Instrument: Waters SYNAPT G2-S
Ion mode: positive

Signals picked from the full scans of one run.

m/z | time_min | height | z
553.378 | 10.78 | 3.1e3 | 2
332.330 | 10.78 | 1.3e3 | -
719.519 | 10.78 | 7.8e2 | -
201.110 | 10.78 | 5.8e2 | -
427.208 | 10.78 | 5.2e2 | -
151.123 | 10.78 | 5.1e2 | -
612.180 | 10.78 | 4.9e2 | -
509.320 | 10.78 | 4.8e2 | -
104.071 | 10.78 | 4.6e2 | -
677.468 | 10.78 | 4.3e2 | -
429.316 | 10.78 | 3.9e2 | -
120.081 | 10.78 | 3.7e2 | -
114.092 | 10.78 | 3.1e2 | -
261.109 | 10.84 | 1.8e3 | -
261.130 | 10.84 | 1.2e3 | -
702.856 | 10.84 | 5.0e2 | -
546.823 | 10.84 | 3.6e2 | -
838.833 | 10.84 | 2.7e2 | -
285.202 | 10.92 | 7.9e2 | -
802.801 | 10.92 | 4.4e2 | -
161.107 | 10.92 | 3.5e2 | -
347.131 | 10.92 | 3.5e2 | -
299.109 | 10.92 | 3.4e2 | -
668.614 | 10.92 | 3.0e2 | -
707.126 | 10.92 | 3.0e2 | -
133.076 | 10.92 | 2.7e2 | -
779.155 | 10.98 | 6.0e2 | -
382.314 | 10.98 | 5.8e2 | -
640.816 | 10.98 | 4.9e2 | -
244.921 | 10.98 | 3.9e2 | -
359.202 | 10.98 | 3.7e2 | -
537.351 | 11.03 | 1.5e3 | -
779.143 | 11.03 | 1.2e3 | 1
759.216 | 11.03 | 6.0e2 | -
691.486 | 11.03 | 5.4e2 | -
333.150 | 11.03 | 4.2e2 | -
181.095 | 11.03 | 3.7e2 | -
195.121 | 11.03 | 3.5e2 | -
299.182 | 11.03 | 3.1e2 | -
692.833 | 11.03 | 2.9e2 | -
218.920 | 11.03 | 2.9e2 | -
582.396 | 11.11 | 2.7e3 | 2
360.242 | 11.11 | 1.4e3 | -
758.219 | 11.11 | 7.2e2 | -
139.086 | 11.11 | 4.4e2 | -
164.107 | 11.11 | 3.8e2 | -
438.855 | 11.11 | 3.2e2 | -
132.080 | 11.11 | 2.8e2 | -
761.216 | 11.11 | 2.7e2 | -
172.152 | 11.11 | 2.7e2 | -
184.980 | 11.11 | 2.3e2 | -
243.120 | 11.17 | 1.3e3 | -
271.187 | 11.17 | 1.1e3 | -
663.456 | 11.17 | 7.8e2 | -
150.977 | 11.17 | 5.6e2 | -
318.122 | 11.17 | 4.8e2 | -
286.950 | 11.17 | 4.6e2 | -
329.155 | 11.17 | 3.7e2 | -
232.169 | 11.17 | 3.4e2 | -
396.870 | 11.17 | 3.3e2 | -
760.209 | 11.17 | 3.0e2 | -
230.247 | 11.25 | 1.4e3 | -
385.290 | 11.25 | 4.7e2 | -
488.870 | 11.25 | 4.3e2 | -
279.192 | 11.25 | 4.0e2 | -
376.216 | 11.25 | 3.8e2 | -
776.791 | 11.25 | 3.6e2 | -
258.137 | 11.25 | 3.4e2 | -
844.775 | 11.25 | 3.4e2 | -
259.093 | 11.25 | 2.9e2 | -
335.218 | 11.25 | 2.3e2 | -
421.229 | 11.31 | 6.1e2 | -
354.894 | 11.31 | 5.1e2 | -
165.102 | 11.31 | 4.0e2 | -
409.272 | 11.31 | 3.9e2 | -
624.845 | 11.31 | 3.5e2 | -
611.419 | 11.39 | 2.3e3 | 2
608.942 | 11.39 | 1.3e3 | -
610.176 | 11.39 | 6.6e2 | -
691.505 | 11.39 | 5.3e2 | -
770.845 | 11.39 | 4.7e2 | -
270.976 | 11.39 | 3.9e2 | -
803.648 | 11.39 | 3.7e2 | -
830.717 | 11.39 | 3.3e2 | -
153.113 | 11.39 | 3.2e2 | -
349.181 | 11.39 | 2.8e2 | -
361.145 | 11.45 | 1.5e3 | -
469.383 | 11.45 | 9.8e2 | -
514.873 | 11.45 | 8.0e2 | -
817.649 | 11.45 | 6.3e2 | -
108.081 | 11.45 | 5.1e2 | -
343.172 | 11.45 | 4.7e2 | -
465.170 | 11.45 | 4.0e2 | -
834.740 | 11.45 | 3.6e2 | -
813.595 | 11.45 | 3.4e2 | -
155.154 | 11.45 | 3.4e2 | -
832.687 | 11.45 | 3.0e2 | -
733.535 | 11.51 | 1.4e3 | -
171.099 | 11.51 | 1.4e3 | -
367.151 | 11.51 | 1.2e3 | -
